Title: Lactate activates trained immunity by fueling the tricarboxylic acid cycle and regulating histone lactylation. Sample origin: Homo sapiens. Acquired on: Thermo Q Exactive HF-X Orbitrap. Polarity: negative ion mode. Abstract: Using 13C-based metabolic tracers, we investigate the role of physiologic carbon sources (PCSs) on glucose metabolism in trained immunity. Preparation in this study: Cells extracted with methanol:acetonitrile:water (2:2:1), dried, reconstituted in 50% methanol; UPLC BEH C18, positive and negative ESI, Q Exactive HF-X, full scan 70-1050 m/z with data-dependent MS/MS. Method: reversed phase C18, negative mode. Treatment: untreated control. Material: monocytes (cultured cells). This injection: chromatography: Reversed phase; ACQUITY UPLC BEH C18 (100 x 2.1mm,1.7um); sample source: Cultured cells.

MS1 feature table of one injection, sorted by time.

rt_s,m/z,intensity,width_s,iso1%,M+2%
537,463.141,1.8e4,4,21,-
537,437.160,1.2e4,4,20,-
537,493.177,1.1e4,5,-,-
537,413.211,1.0e4,3,21,34
537,635.168,8.2e3,4,20,-
537,557.151,6.3e3,5,-,-
537,641.521,5.5e3,4,48,-
537,447.178,4.6e3,4,-,-
537,515.165,3.8e3,4,-,-
537,444.201,3.6e3,5,-,-
537,404.249,3.5e3,4,-,-
537,411.146,3.0e3,4,-,-
537,399.203,2.7e3,5,-,-
537,551.136,2.6e3,4,-,-
537,483.217,2.6e3,4,-,-
537,465.183,2.5e3,4,-,-
537,583.144,2.0e3,5,-,-
537,602.312,1.9e3,4,-,-
537,417.103,1.8e3,5,-,-
537,483.175,1.8e3,3,-,-
537,492.274,1.4e4,5,23,-
537,423.240,1.3e4,4,28,-
537,589.161,1.2e4,5,26,-
537,433.129,1.1e4,7,26,-
537,561.166,9.5e3,5,21,-
537,511.142,6.7e3,12,-,-
537,426.233,6.2e3,2,-,-
537,501.117,5.6e3,8,-,-
537,475.229,4.4e3,4,-,-
537,423.099,4.3e3,4,-,-
537,629.154,4.1e3,5,-,-
537,563.187,3.1e3,5,-,-
537,445.154,3.1e3,4,-,-
537,515.305,3.0e3,5,-,-
537,473.121,3.0e3,7,-,-
537,425.191,2.8e3,3,-,-
537,399.216,2.7e3,9,-,-
537,417.182,2.7e3,5,-,-
537,554.312,2.6e3,3,-,-
537,541.108,2.4e3,8,-,-
537,400.217,2.3e3,2,-,-
537,489.209,2.3e3,3,-,-
537,630.505,2.0e3,3,-,-
537,515.155,1.9e3,4,-,-
537,541.083,1.9e3,3,-,-
537,584.170,1.8e3,4,-,-
538,637.448,1.2e4,4,55,-
538,495.198,6.4e3,6,-,-
538,464.270,3.7e3,3,-,-
538,569.104,3.0e3,8,-,-
538,589.088,2.7e3,6,-,-
538,643.401,1.9e3,3,-,-
539,567.260,1.1e4,4,21,-
539,629.432,3.1e3,4,-,-
539,571.345,2.8e3,4,-,-
539,572.247,4.9e3,4,-,-
539,432.194,4.8e3,4,-,-
539,455.231,3.8e3,15,-,-
539,422.913,3.3e3,7,-,-
539,528.295,3.0e3,2,-,-
539,602.492,2.4e3,10,-,-
539,473.214,2.3e3,7,-,-
539,459.202,2.2e3,4,-,-
539,394.918,2.0e3,5,-,-
539,453.227,2.0e3,5,-,-
539,441.213,2.0e3,5,-,-
540,405.210,6.2e3,4,-,-
540,500.285,5.0e3,3,-,-
540,613.163,4.5e3,3,-,-
540,642.308,4.2e3,5,-,-
540,462.906,2.9e3,6,-,-
540,565.264,2.9e3,3,-,-
540,425.266,2.4e3,23,-,-
540,518.290,2.1e3,12,-,-
540,636.265,1.9e3,2,-,-
540,503.244,1.8e3,9,-,-
540,403.227,4.6e3,3,-,-
540,419.188,3.0e3,15,-,-
540,535.144,2.0e3,3,-,-
541,554.255,9.4e3,4,37,-
541,585.415,8.1e3,3,47,-
541,609.417,7.3e3,4,37,-
541,419.052,3.3e3,4,-,-
541,469.142,2.8e3,3,-,-
541,401.154,2.6e3,3,-,-
541,417.228,2.6e3,2,-,-
541,582.343,1.0e4,4,33,-
541,589.489,5.0e3,3,-,-
541,557.463,2.4e3,3,-,-
542,609.268,9.2e3,5,-,-
542,476.279,8.1e3,7,26,-
542,447.160,6.6e3,4,-,-
542,468.173,5.8e3,41,-,-
542,598.234,4.6e3,5,-,-
542,635.264,4.5e3,4,-,-
542,457.274,4.3e3,4,-,-
542,427.227,3.9e3,4,-,-
542,595.249,3.7e3,3,-,-
542,562.278,3.4e3,4,-,-
542,569.310,2.8e3,4,-,-
